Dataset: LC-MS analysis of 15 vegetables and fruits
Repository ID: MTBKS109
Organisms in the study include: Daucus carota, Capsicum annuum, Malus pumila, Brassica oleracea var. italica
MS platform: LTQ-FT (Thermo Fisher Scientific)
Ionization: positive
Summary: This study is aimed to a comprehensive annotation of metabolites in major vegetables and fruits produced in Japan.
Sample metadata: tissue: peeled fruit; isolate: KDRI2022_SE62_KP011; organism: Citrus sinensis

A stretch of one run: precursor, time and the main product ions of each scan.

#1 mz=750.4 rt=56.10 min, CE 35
**TRACE** 609.4, 610.4, 636.4, 637.4, 692.4, 693.5, 702.4, 704.4, 705.6, 706.6, 721.7
**MINOR** 720.4, 723.6, 733.5
**MAJOR** 722.5
**DOMINANT** 732.5

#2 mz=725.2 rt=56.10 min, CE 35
**TRACE** 389.2, 404.2, 405.3
**MINOR** 420.2
**DOMINANT** 419.2

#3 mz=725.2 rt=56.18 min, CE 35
**TRACE** 389.3, 404.2
**DOMINANT** 419.2

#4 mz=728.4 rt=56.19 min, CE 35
**TRACE** 282.2, 356.2, 420.2, 421.3, 422.1, 474.3, 484.4, 597.5, 599.5, 613.4, 682.4, 684.4, 692.3
**MINOR** 502.3, 631.4
**MAJOR** 615.3, 710.4
**DOMINANT** 700.5

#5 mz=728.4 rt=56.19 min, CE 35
**TRACE** 264.1, 282.2, 356.2, 474.4, 503.4, 597.4, 613.3, 614.4, 683.4, 692.5
**MINOR** 502.2, 616.4, 631.4, 711.4
**MAJOR** 615.4, 701.5, 710.4
**DOMINANT** 700.5

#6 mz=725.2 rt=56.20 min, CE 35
**TRACE** 389.2, 404.1
**MINOR** 420.2
**DOMINANT** 419.2

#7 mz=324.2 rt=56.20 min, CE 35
**TRACE** 212.1, 306.2
**DOMINANT** 268.1

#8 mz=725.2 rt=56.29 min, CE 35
**TRACE** 389.3, 404.2
**DOMINANT** 419.2

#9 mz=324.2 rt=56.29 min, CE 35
**TRACE** 212.0, 306.1
**DOMINANT** 268.2

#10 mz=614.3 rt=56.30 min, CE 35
**MINOR** 176.9, 206.0, 383.5, 433.0, 442.2, 471.8, 472.6, 552.0, 555.5, 585.2
**MAJOR** 375.2, 455.0, 510.5, 542.4, 578.2, 579.8
**DOMINANT** 596.4, 601.8

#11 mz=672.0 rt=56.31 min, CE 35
**MINOR** 216.2, 347.1, 422.3, 446.9, 495.3, 500.3, 509.4, 578.5, 585.4, 630.9, 643.7
**MAJOR** 491.1, 609.4, 611.2, 625.2, 627.6, 635.8
**DOMINANT** 653.3

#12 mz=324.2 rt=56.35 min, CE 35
**TRACE** 212.1, 306.1
**DOMINANT** 268.1
